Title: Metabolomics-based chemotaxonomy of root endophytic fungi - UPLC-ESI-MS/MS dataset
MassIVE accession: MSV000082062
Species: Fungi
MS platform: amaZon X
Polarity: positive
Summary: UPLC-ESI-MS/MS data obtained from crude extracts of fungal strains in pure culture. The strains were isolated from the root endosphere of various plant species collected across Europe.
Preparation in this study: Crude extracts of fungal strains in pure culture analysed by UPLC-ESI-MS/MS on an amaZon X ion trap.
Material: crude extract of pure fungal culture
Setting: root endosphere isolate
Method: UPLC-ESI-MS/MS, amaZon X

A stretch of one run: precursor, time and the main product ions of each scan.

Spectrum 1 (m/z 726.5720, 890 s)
427.2564/6;
563.5458/17;
564.5154/9;
585.4932/74;
586.4185/31;
603.4644/8;
604.4932/4;
683.4361/100;
684.3403/32;
684.4941/5;
721.4310/10;
722.4226/4;
723.4656/8;
724.3596/2

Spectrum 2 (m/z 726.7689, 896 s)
427.2975/3;
563.4416/19;
564.4773/3;
569.2416/2;
585.3806/72;
585.5106/9;
586.4722/31;
587.4514/4;
603.5148/6;
604.4191/4;
605.3633/2;
683.3800/100;
684.3826/38;
685.4516/10;
724.3647/3

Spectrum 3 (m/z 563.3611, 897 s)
209.1282/3;
237.1164/11;
251.1354/3;
293.0915/7;
295.1682/3;
297.3055/10;
339.1800/3;
359.1620/3;
391.2567/4;
393.0958/3;
403.0918/4;
434.2524/4;
445.3510/3;
475.2106/9;
495.2334/4;
503.2774/10;
504.2677/4;
507.3308/4;
513.5348/4;
516.3853/3;
517.0433/4;
517.2916/7;
518.2164/3;
519.3535/8;
529.3654/3;
534.3447/5;
543.3655/7;
543.8368/3;
544.1868/6;
545.3424/6;
546.3752/6;
546.5646/4;
547.0815/10;
547.3303/12;
553.6035/3;
561.3226/100

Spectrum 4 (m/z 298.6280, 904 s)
112.0658/45;
135.0818/17;
157.0533/21;
166.9294/22;
173.0531/21;
180.0012/100;
186.9609/30;
198.0600/64;
200.9655/19;
215.1782/23;
232.9597/77;
239.2406/16;
243.0376/22;
250.8345/37;
252.2006/37;
255.1360/18;
255.9666/37;
261.0526/15;
263.1779/18;
268.1766/59;
273.9282/29;
279.1501/79;
280.1408/34;
281.0528/19

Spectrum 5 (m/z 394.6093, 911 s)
134.1230/100;
135.1341/12;
252.1806/4;
282.2171/8;
308.2035/7;
322.2530/25;
323.2448/50;
324.2199/8

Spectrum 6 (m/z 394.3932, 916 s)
134.1470/8;
171.1548/4;
195.1297/2;
197.1733/3;
199.1611/10;
201.1461/3;
211.1562/10;
213.2011/3;
225.1308/3;
227.1311/3;
241.1260/4;
251.1783/9;
253.1432/2;
265.1622/4;
267.1618/20;
268.1511/100;
269.1447/36;
270.1371/5;
283.2079/5;
291.2170/3;
297.2574/3;
309.1416/6;
310.1488/3;
322.1785/3;
323.2284/9;
335.2872/15;
336.2200/4;
375.2597/3

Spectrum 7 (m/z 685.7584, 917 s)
278.0533/22;
356.1784/21;
357.1783/24;
376.9909/27;
389.1788/16;
404.1155/41;
405.1099/32;
427.3985/16;
429.0535/22;
429.2839/18;
444.6946/30;
451.2408/20;
481.4593/27;
495.3032/15;
503.1159/35;
515.2369/61;
527.2723/17;
533.3348/32;
570.6465/19;
571.2094/33;
572.3964/16;
621.1886/38;
625.3920/19;
636.6160/71;
639.2719/20;
640.1266/19;
640.3447/19;
664.4285/16;
664.9597/32;
666.2485/19;
666.4108/17;
668.1664/90;
669.2888/59;
679.3033/30;
683.3713/100;
683.6124/16

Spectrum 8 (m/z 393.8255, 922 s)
134.1738/8;
171.0949/4;
173.1770/4;
181.1656/3;
197.1075/2;
199.1130/10;
209.1304/3;
211.1111/7;
213.1061/7;
225.1370/3;
227.1275/3;
235.1693/2;
241.1350/2;
249.2699/4;
251.1713/5;
252.1627/2;
253.2019/3;
265.1465/3;
267.1625/18;
268.1660/100;
269.1638/34;
270.1658/5;
283.2022/2;
291.1694/3;
309.1512/3;
322.2425/3;
323.2321/5;
335.2390/14;
336.2696/4;
375.2324/8

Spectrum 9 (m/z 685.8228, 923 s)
285.1464/13;
310.1150/22;
331.0843/38;
354.2711/8;
363.1777/16;
371.1791/13;
375.2445/9;
395.1158/30;
398.2403/12;
420.1158/25;
426.2407/19;
428.9323/23;
429.8093/12;
430.0694/11;
497.1473/16;
500.0217/8;
513.5520/10;
515.1731/31;
515.3635/34;
529.2092/21;
545.3786/10;
561.0146/31;
570.2726/20;
578.6472/39;
589.4916/16;
598.2093/29;
615.3654/18;
622.3653/12;
625.0218/12;
626.6790/15;
637.2124/30;
640.3297/94;
669.2810/17;
682.3633/28;
683.2912/100;
683.7763/39

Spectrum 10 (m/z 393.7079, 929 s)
134.1137/18;
145.1042/3;
171.0362/3;
187.1534/4;
196.1660/2;
199.1073/10;
211.1273/14;
213.1443/4;
223.1476/3;
225.1244/3;
227.1950/5;
241.1101/4;
249.1644/3;
251.1496/6;
253.1365/5;
265.1638/5;
266.1112/3;
267.1626/22;
268.1496/100;
269.1655/55;
270.2102/3;
277.2297/3;
283.3324/3;
297.1489/3;
309.1857/5;
321.1526/3;
322.1805/9;
323.1717/10;
324.2444/3;
335.2158/20;
336.0968/4;
336.9695/2;
337.2051/8;
375.2799/5;
377.0220/5;
377.2659/4

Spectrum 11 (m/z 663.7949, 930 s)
495.2309/14;
496.2068/6;
551.2495/58;
552.2432/19;
553.2753/4;
607.3041/100;
608.3151/35;
609.2617/7;
662.2698/3

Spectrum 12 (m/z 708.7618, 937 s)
564.5535/3;
565.5389/6;
566.5684/2;
607.3415/23;
608.2909/9;
663.3870/100;
664.3333/44

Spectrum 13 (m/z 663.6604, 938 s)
336.1852/3;
449.2307/3;
481.1989/2;
495.2380/15;
496.2670/7;
523.5156/3;
543.2509/2;
549.2206/4;
551.2467/68;
552.2536/29;
553.3125/5;
607.2970/100;
607.8604/3;
608.2706/30;
609.4392/3;
645.4268/3;
646.3080/2;
661.4144/6

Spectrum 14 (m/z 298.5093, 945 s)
100.0839/15;
120.0533/16;
130.0843/30;
149.8968/19;
160.9408/24;
186.2400/15;
194.9906/16;
200.9591/13;
208.8346/23;
209.2136/18;
209.9276/26;
219.2407/22;
239.2096/13;
244.2406/24;
252.8349/37;
253.1510/17;
254.9768/27;
256.9067/100;
270.2554/48;
275.9613/34;
279.1094/35;
281.2097/23;
291.8975/18

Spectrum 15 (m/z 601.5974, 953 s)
248.0572/4;
257.2267/3;
261.0222/3;
265.1323/4;
274.1779/3;
277.1719/4;
317.1049/5;
318.1817/7;
319.2155/13;
320.3130/4;
321.2686/3;
349.1644/100;
350.1618/19;
368.2213/3;
371.2767/4;
377.2513/3;
415.1237/17;
416.1975/9;
429.1945/3;
452.3484/3;
455.1062/4;
459.3793/8;
520.5594/3;
547.0522/3;
554.0173/3;
555.3402/3;
556.8126/4;
557.3196/7;
563.7770/3;
566.3514/4;
571.3123/3;
583.0648/10;
584.4080/14;
591.1404/3;
595.0532/3;
599.3943/9

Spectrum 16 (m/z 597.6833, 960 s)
177.1267/2;
227.1831/2;
255.1599/5;
271.1290/2;
297.2508/2;
311.1920/2;
312.2310/2;
313.1652/15;
314.3375/3;
315.0780/4;
317.1666/100;
318.1685/16;
319.2072/4;
327.1284/4;
340.2355/2;
341.0899/2;
367.2497/2;
371.0882/4;
371.3463/3;
434.1780/2;
485.3500/2;
513.1912/2;
538.3062/2;
540.5563/2;
551.2918/10;
552.2266/3;
553.1630/2;
561.2589/2;
568.1631/2;
578.4695/3;
579.3650/9;
580.0604/2;
581.2482/6;
581.4672/3

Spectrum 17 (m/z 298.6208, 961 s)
100.0843/16;
113.0845/69;
137.0872/42;
179.9937/59;
184.2092/47;
198.9986/64;
202.8967/22;
209.2088/15;
212.1777/21;
215.0220/23;
226.1780/21;
228.0525/14;
234.0536/34;
238.0529/21;
252.0843/14;
252.7415/18;
253.1741/65;
255.0193/48;
256.9903/21;
265.3344/20;
268.1212/21;
270.2993/21;
280.0387/100;
281.0306/32;
281.2479/22;
282.1965/19;
282.9356/56;
294.3029/31

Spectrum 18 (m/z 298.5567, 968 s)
136.1120/36;
152.9284/34;
159.1470/50;
180.1139/62;
187.0676/40;
231.9281/40;
235.1466/39;
239.0527/50;
240.2082/25;
240.8047/32;
241.1544/56;
249.0532/24;
250.7404/26;
252.7746/100;
256.2425/39;
279.1239/83;
279.7169/41;
280.1577/98

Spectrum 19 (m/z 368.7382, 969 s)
177.0530/2;
189.1470/2;
196.0779/2;
213.2718/3;
217.2394/2;
240.0222/6;
255.1156/3;
322.2296/5;
324.3333/100;
325.3097/13;
349.1753/9;
351.2869/3;
352.3159/3

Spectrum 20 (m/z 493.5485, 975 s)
269.0925/12;
381.2415/100;
382.2147/18;
383.2521/4;
447.3251/2

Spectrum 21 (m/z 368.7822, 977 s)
144.0221/3;
159.1666/3;
161.0533/3;
219.2095/4;
234.9916/4;
267.0637/2;
267.2744/3;
268.1257/3;
273.2723/2;
282.1179/2;
296.2098/3;
301.7096/3;
313.2094/4;
324.3516/100;
325.3895/12;
334.2404/2;
345.2548/4;
347.7790/3;
349.2123/4;
350.9977/4;
351.3359/2;
352.3508/5

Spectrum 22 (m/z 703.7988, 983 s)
201.0845/2;
263.0483/7;
269.2404/4;
326.1155/2;
418.2092/2;
419.1781/41;
420.1234/10;
423.3074/4;
435.3550/2;
477.3700/4;
503.1760/6;
508.2613/3;
525.2939/2;
557.1780/3;
562.3029/2;
563.4235/100;
564.4300/18;
566.7092/2;
569.3549/61;
570.2917/20;
577.3893/3;
583.2122/3;
588.1785/2;
599.3350/2;
615.3691/3;
629.2666/3;
630.3951/2;
659.5845/3;
684.1485/4;
685.4112/8;
701.4527/7

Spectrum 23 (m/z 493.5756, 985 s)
149.0679/8;
171.0178/11;
239.1330/7;
243.0231/14;
244.2174/7;
261.1960/15;
262.2361/7;
265.2459/10;
268.9282/7;
279.1753/19;
305.0646/6;
313.2294/9;
339.0577/7;
363.2451/12;
375.1458/7;
381.2440/100;
382.2414/24;
393.1962/7;
405.3539/9;
413.3489/7;
435.2759/10;
445.4261/10;
447.1537/23;
447.3284/7;
448.3035/12;
449.2508/19;
472.3481/14;
473.0381/10;
474.1850/12;
474.5701/7;
474.9946/10;
475.3772/72;
475.9695/14;
476.3763/28;
477.1155/11;
477.3787/24

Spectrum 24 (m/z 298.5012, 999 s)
112.1468/33;
114.0531/9;
129.0843/17;
132.0529/16;
181.1770/7;
187.0027/22;
196.0219/9;
213.0230/21;
214.0533/17;
239.2406/13;
245.1462/26;
252.1462/10;
252.7557/7;
253.0520/100;
254.9689/57;
256.9294/69;
261.0826/7;
271.2402/10;
279.7222/21;
280.1333/73;
281.0205/39;
281.8957/11;
283.2719/17

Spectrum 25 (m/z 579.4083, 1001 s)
211.1318/3;
226.9842/5;
241.1389/3;
280.2586/5;
285.3030/3;
298.2230/4;
323.2061/3;
324.1859/3;
325.2825/5;
326.3105/5;
335.0827/3;
358.9334/3;
375.2704/4;
393.2095/3;
405.3315/4;
406.2204/3;
411.3888/6;
419.2441/3;
433.2699/3;
435.1904/4;
467.9895/3;
490.3956/3;
497.1538/5;
517.4198/3;
519.2703/3;
523.3361/3;
535.1511/5;
535.4292/4;
535.8252/3;
560.1176/3;
561.2328/12;
562.3342/5;
562.5588/7;
563.3337/5;
575.2832/17;
577.4214/100

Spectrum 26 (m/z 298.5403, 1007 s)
123.0837/11;
140.0890/12;
180.0188/11;
181.1468/14;
194.0530/48;
200.0221/21;
201.8343/12;
223.0842/18;
238.0845/11;
239.2371/48;
239.8976/39;
249.1153/19;
250.8639/16;
252.9456/100;
254.8524/33;
255.1185/20;
255.9895/14;
257.1107/12;
267.0219/24;
279.8409/61;
280.2184/79;
280.8979/41;
281.1034/12;
282.2720/17

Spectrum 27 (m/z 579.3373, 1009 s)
199.0759/6;
223.1352/5;
227.1144/5;
248.1153/5;
276.9908/6;
280.2231/9;
281.2674/5;
299.2365/9;
309.1381/6;
322.3057/7;
324.2481/7;
325.1724/9;
326.2749/11;
331.1742/10;
339.3324/5;
362.2439/5;
405.2249/5;
434.2420/5;
435.2488/5;
469.1448/7;
506.2290/5;
509.2194/6;
519.1840/5;
533.3577/6;
534.3623/5;
535.1462/16;
535.5875/9;
545.2820/6;
560.1997/8;
560.4099/15;
561.5009/10;
562.5199/28;
563.5144/5;
571.2302/14;
575.3078/43;
577.3807/100

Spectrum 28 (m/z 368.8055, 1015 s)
146.9360/3;
168.0529/2;
174.8704/5;
176.1155/2;
193.2407/2;
219.1049/4;
243.1049/3;
263.0842/3;
267.0531/3;
268.2384/5;
270.0529/2;
277.0847/3;
311.3382/3;
312.9913/3;
315.2717/4;
323.2843/4;
324.3142/100;
325.3053/21;
326.3351/4;
339.1156/2;
344.3346/3;
346.1573/5;
349.1708/4;
350.2255/4;
351.1168/5

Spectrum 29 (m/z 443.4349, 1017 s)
213.2037/14;
215.0882/14;
245.0225/12;
261.1001/100;
270.2375/10;
271.1869/13;
275.0244/19;
275.7824/16;
283.0858/11;
286.1427/13;
306.8537/24;
308.8026/13;
311.2411/25;
315.7094/11;
321.0856/11;
325.2960/19;
339.1340/11;
364.0937/13;
371.2162/16;
379.2581/20;
380.2675/10;
383.2230/18;
385.3708/19;
386.2542/14;
387.2166/12;
396.1948/11;
396.8671/13;
397.2626/30;
398.1491/13;
399.1773/41;
400.2206/11;
402.2070/11;
425.1666/21;
426.1635/17;
427.2504/51;
441.3632/20

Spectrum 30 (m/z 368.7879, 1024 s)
156.9281/2;
243.2405/2;
254.8656/2;
305.3185/2;
324.3162/100;
325.3655/11;
344.8660/2;
349.1072/5;
350.2188/3;
350.8993/3

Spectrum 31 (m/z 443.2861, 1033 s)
176.8184/13;
183.0772/18;
232.0534/16;
261.0920/100;
270.9074/14;
273.1467/11;
275.1924/16;
279.1679/21;
287.1667/13;
298.2995/14;
306.8369/41;
308.8033/13;
311.1864/38;
311.3795/22;
313.0975/18;
315.1238/49;
323.2885/13;
325.1862/16;
337.2204/16;
379.2102/45;
385.2575/30;
387.1801/21;
396.2050/17;
396.8996/12;
397.2598/26;
398.2921/21;
399.2013/39;
406.2360/23;
415.2830/18;
423.2051/19;
424.1732/12;
425.2980/43;
426.3033/19;
426.9489/12;
427.1866/20;
441.2780/60

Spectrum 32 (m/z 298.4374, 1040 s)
133.0527/13;
138.9959/11;
171.0532/12;
172.0527/11;
180.0344/43;
182.0217/37;
185.0214/13;
186.1780/26;
198.9708/35;
199.9251/12;
202.9539/17;
210.0842/22;
212.0526/17;
213.0844/21;
217.1469/16;
221.0840/15;
227.1790/14;
229.0216/15;
233.1473/13;
237.2089/17;
250.8652/29;
252.1396/20;
253.0813/39;
255.2547/25;
256.1128/19;
279.1455/30;
279.9640/100;
280.2234/12;
282.9599/11;
296.1161/14

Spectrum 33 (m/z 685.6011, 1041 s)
268.9941/6;
355.0118/15;
355.9931/5;
360.7792/5;
361.7030/4;
429.0114/100;
430.0320/42;
430.9912/11;
481.3828/6;
511.2542/7;
515.3483/6;
527.4009/6;
551.5095/10;
577.5480/8;
605.3237/5;
626.2463/5;
627.2963/4;
628.1439/5;
637.3386/6;
638.8840/4;
639.4795/8;
640.2757/40;
640.8588/4;
641.2700/15;
651.5182/5;
665.7329/5;
666.5980/48;
667.1500/5;
667.5601/25;
668.3738/8;
669.4667/5;
679.4072/6;
680.4407/7;
681.5143/18;
682.4598/6;
683.3973/77

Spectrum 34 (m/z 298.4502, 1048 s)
165.2099/23;
171.1156/33;
180.0461/40;
196.0530/29;
208.9281/21;
216.9610/27;
250.8174/30;
253.1875/55;
254.2290/35;
255.0376/67;
264.0532/45;
268.1801/21;
268.9906/19;
279.2405/34;
280.0458/100;
280.2165/45

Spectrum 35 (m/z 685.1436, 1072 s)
268.9775/2;
324.8810/2;
355.0377/8;
358.8881/2;
426.2309/2;
429.0320/33;
430.0628/14;
431.0092/6;
640.3030/2;
648.6568/9;
649.5817/4;
650.5013/4;
666.6288/100;
667.6120/46;
668.5848/26;
683.3853/3

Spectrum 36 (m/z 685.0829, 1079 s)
282.2634/4;
354.9918/3;
356.0703/2;
428.9887/19;
430.0254/9;
431.0405/4;
456.4450/3;
630.6285/3;
648.5093/6;
649.6279/4;
650.5425/5;
666.6137/100;
667.6206/48;
668.6033/30;
683.3213/3

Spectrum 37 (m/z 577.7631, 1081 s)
238.8659/61;
312.9913/42;
318.8659/42;
326.2164/65;
347.1467/54;
354.8665/70;
414.0844/45;
439.0754/73;
478.5570/47;
479.1474/66;
480.2185/72;
485.3043/54;
498.3032/42;
499.8656/52;
517.8380/81;
531.2869/57;
531.6953/52;
532.1641/42;
532.4845/51;
533.5491/49;
535.2318/41;
535.5851/45;
543.7725/85;
549.5066/44;
554.6250/44;
555.5305/52;
557.4619/69;
557.7654/59;
558.1650/81;
558.6514/57;
558.8088/63;
559.3381/92;
560.5936/100;
561.6992/65;
564.3030/41;
576.2413/62

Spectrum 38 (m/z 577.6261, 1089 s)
205.1154/36;
334.1414/37;
355.0842/43;
405.0842/37;
420.0784/42;
422.0570/33;
456.3272/100;
457.3494/54;
463.3029/33;
473.1468/38;
479.0980/65;
490.0226/37;
498.2628/49;
500.3286/65;
500.6544/36;
501.3595/67;
504.4802/47;
525.4595/39;
527.1179/83;
527.7721/37;
529.9032/36;
530.3330/50;
530.9846/44;
531.6494/33;
537.5903/39;
545.2461/62;
547.8037/62;
551.5242/49;
553.2318/37;
553.4660/40;
554.6192/33;
555.4926/44;
558.4852/60;
560.2406/42;
573.3346/39;
575.5276/46

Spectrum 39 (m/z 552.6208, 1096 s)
359.9329/11;
361.9056/100;
362.8894/20;
455.2146/10;
471.2047/3;
471.6859/17;
472.5705/11;
473.0665/6;
473.4049/8;
473.7332/5;
474.0969/11;
474.5458/3;
474.8628/4;
476.0509/3;
476.4043/3;
489.6599/6;
490.1115/3;
490.7515/12;
491.2299/14;
491.6574/17;
492.0024/13;
492.2393/12;
492.7122/17;
493.3165/9;
494.0601/12;
494.9512/3;
496.4579/4;
496.8864/4;
507.1990/8;
508.1481/7;
509.2960/4;
521.0190/4;
522.0220/3;
522.7795/8;
523.3239/11;
523.6657/12

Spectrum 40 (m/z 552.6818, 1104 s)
359.9023/8;
361.8793/100;
362.8950/11;
455.2810/5;
471.6713/14;
472.8476/4;
473.1431/5;
473.6782/8;
474.3134/5;
475.5753/5;
476.2717/4;
488.9491/4;
489.7124/10;
490.3931/13;
490.9091/15;
491.3463/12;
491.5822/9;
491.8005/6;
492.0588/9;
492.2555/4;
492.5733/9;
493.0853/10;
493.3606/4;
493.7514/5;
494.0800/6;
494.5719/7;
495.1813/5;
495.7083/5;
496.4564/6;
496.9065/7;
522.4971/6;
522.8906/12;
523.1498/4;
523.3746/14;
523.6284/9;
523.9139/11
